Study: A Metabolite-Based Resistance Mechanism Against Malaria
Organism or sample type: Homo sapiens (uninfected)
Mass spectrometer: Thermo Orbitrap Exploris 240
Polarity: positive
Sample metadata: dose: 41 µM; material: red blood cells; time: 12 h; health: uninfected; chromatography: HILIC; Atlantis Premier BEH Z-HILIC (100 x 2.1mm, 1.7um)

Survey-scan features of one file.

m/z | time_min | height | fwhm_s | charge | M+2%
192.998 | 10.24 | 1.9e5 | 10 | - | -
331.060 | 10.24 | 1.3e5 | 7 | - | -
321.034 | 10.24 | 9.7e4 | 8 | - | -
303.061 | 10.24 | 7.1e4 | 6 | - | -
347.034 | 10.24 | 7.0e4 | 7 | - | -
194.117 | 10.25 | 4.6e5 | 14 | - | -
87.055 | 10.25 | 2.7e5 | 8 | - | -
83.060 | 10.25 | 2.1e5 | 348 | - | -
284.106 | 10.25 | 1.8e5 | 7 | - | -
343.015 | 10.25 | 1.2e5 | 8 | - | -
171.016 | 10.25 | 9.6e4 | 6 | - | -
155.043 | 10.25 | 8.9e4 | 6 | - | -
198.129 | 10.25 | 7.6e4 | 11 | - | -
72.081 | 10.27 | 3.2e5 | 105 | - | -
252.144 | 10.27 | 1.0e5 | 9 | - | -
537.194 | 10.27 | 9.8e4 | 6 | - | -
841.389 | 10.27 | 9.4e4 | 6 | - | -
434.127 | 10.27 | 8.2e4 | 6 | - | -
104.107 | 10.27 | 7.7e4 | 14 | - | -
890.705 | 10.27 | 7.0e4 | 12 | - | -
504.211 | 10.27 | 6.9e4 | 5 | - | -
247.108 | 10.28 | 2.8e5 | 8 | 1 | -
154.134 | 10.28 | 2.4e5 | 9 | 1 | -
110.057 | 10.28 | 1.3e5 | 8 | - | -
198.119 | 10.28 | 7.5e4 | 10 | - | -
194.117 | 10.30 | 4.5e5 | 6 | - | -
132.102 | 10.30 | 3.8e5 | 447 | - | -
147.168 | 10.30 | 2.0e5 | 34 | - | -
60.044 | 10.30 | 1.8e5 | 11 | - | -
238.077 | 10.31 | 1.3e5 | 12 | - | -
144.982 | 10.31 | 8.2e4 | 12 | - | -
890.883 | 10.31 | 8.0e4 | 6 | - | -
841.277 | 10.33 | 1.2e5 | 3 | - | -
182.985 | 10.33 | 1.0e5 | 21 | - | -
841.500 | 10.33 | 7.5e4 | 6 | - | -
841.222 | 10.34 | 1.2e5 | 5 | - | -
167.154 | 10.39 | 1.6e5 | 237 | - | -
303.883 | 10.44 | 9.8e4 | 10 | - | -
470.811 | 10.44 | 7.4e4 | 11 | - | -
393.339 | 10.44 | 7.2e4 | 20 | - | -
115.123 | 10.45 | 4.4e5 | 181 | - | -
494.811 | 10.45 | 2.2e5 | 11 | 1 | -
182.165 | 10.45 | 2.1e5 | 153 | - | -
157.133 | 10.45 | 1.1e5 | 221 | - | -
210.196 | 10.48 | 9.9e4 | 143 | - | -
114.091 | 10.51 | 1.5e5 | 235 | - | -
181.988 | 10.59 | 8.9e4 | 71 | - | -
255.101 | 10.64 | 4.6e5 | 8 | 1 | 5
230.113 | 10.65 | 6.3e5 | 8 | 1 | -
323.145 | 10.65 | 3.8e5 | 9 | 1 | -
116.107 | 10.67 | 1.2e5 | 220 | - | -
344.091 | 10.67 | 9.7e4 | 8 | 1 | -
841.389 | 10.67 | 7.1e4 | 7 | - | -
194.117 | 10.68 | 3.3e5 | 14 | - | -
217.061 | 10.73 | 7.2e4 | 7 | - | -
194.117 | 10.74 | 3.4e5 | 5 | - | -
274.092 | 10.78 | 6.0e5 | 8 | 1 | -
375.223 | 10.78 | 3.4e5 | 9 | 1 | -
314.084 | 10.78 | 1.6e5 | 8 | 1 | -
292.102 | 10.78 | 1.3e5 | 8 | 1 | -
841.612 | 10.79 | 7.7e4 | 6 | - | -
74.097 | 10.84 | 2.7e5 | 11 | - | -
198.085 | 10.85 | 3.0e5 | 8 | 1 | -
220.067 | 10.85 | 7.2e4 | 7 | - | -
159.076 | 10.87 | 3.8e5 | 8 | 1 | -
112.087 | 10.88 | 3.8e5 | 12 | 1 | -
348.070 | 10.90 | 4.4e5 | 18 | - | -
890.882 | 10.90 | 7.0e4 | 10 | - | -
194.117 | 10.92 | 4.2e5 | 11 | - | -
203.150 | 10.96 | 1.7e5 | 6 | - | -
214.059 | 10.96 | 1.1e5 | 11 | - | -
841.111 | 10.96 | 7.7e4 | 8 | - | -
207.998 | 10.98 | 9.3e4 | 12 | - | -
890.705 | 10.98 | 9.1e4 | 18 | - | -
351.033 | 10.99 | 1.6e5 | 8 | 1 | 50
312.116 | 10.99 | 1.3e5 | 7 | - | -
333.060 | 10.99 | 1.1e5 | 7 | - | -
84.044 | 11.01 | 3.5e5 | 7 | - | -
102.055 | 11.01 | 2.5e5 | 6 | - | -
263.082 | 11.01 | 1.5e5 | 7 | - | -
132.077 | 11.01 | 1.2e5 | 8 | - | -
154.134 | 11.01 | 1.1e5 | 9 | - | -
147.076 | 11.01 | 1.0e5 | 7 | - | -
192.024 | 11.02 | 2.3e5 | 11 | - | -
351.158 | 11.02 | 9.8e4 | 6 | - | -
373.015 | 11.02 | 9.5e4 | 7 | - | -
374.301 | 11.04 | 1.4e5 | 18 | - | -
118.086 | 11.05 | 5.1e5 | 57 | - | -
147.168 | 11.05 | 7.8e4 | 22 | - | -
130.159 | 11.07 | 3.3e5 | 310 | - | -
238.045 | 11.11 | 1.1e5 | 8 | - | -
198.052 | 11.11 | 7.2e4 | 7 | - | -
369.076 | 11.30 | 7.4e4 | 7 | - | -
69.045 | 11.33 | 7.7e4 | 300 | - | -
352.055 | 11.35 | 1.4e5 | 10 | - | -
637.156 | 11.35 | 8.5e4 | 6 | 1 | -
194.117 | 11.36 | 3.7e5 | 12 | - | -
346.047 | 11.36 | 2.6e5 | 8 | 1 | 10
615.174 | 11.36 | 1.4e5 | 6 | 1 | -
309.089 | 11.36 | 9.5e4 | 7 | - | -
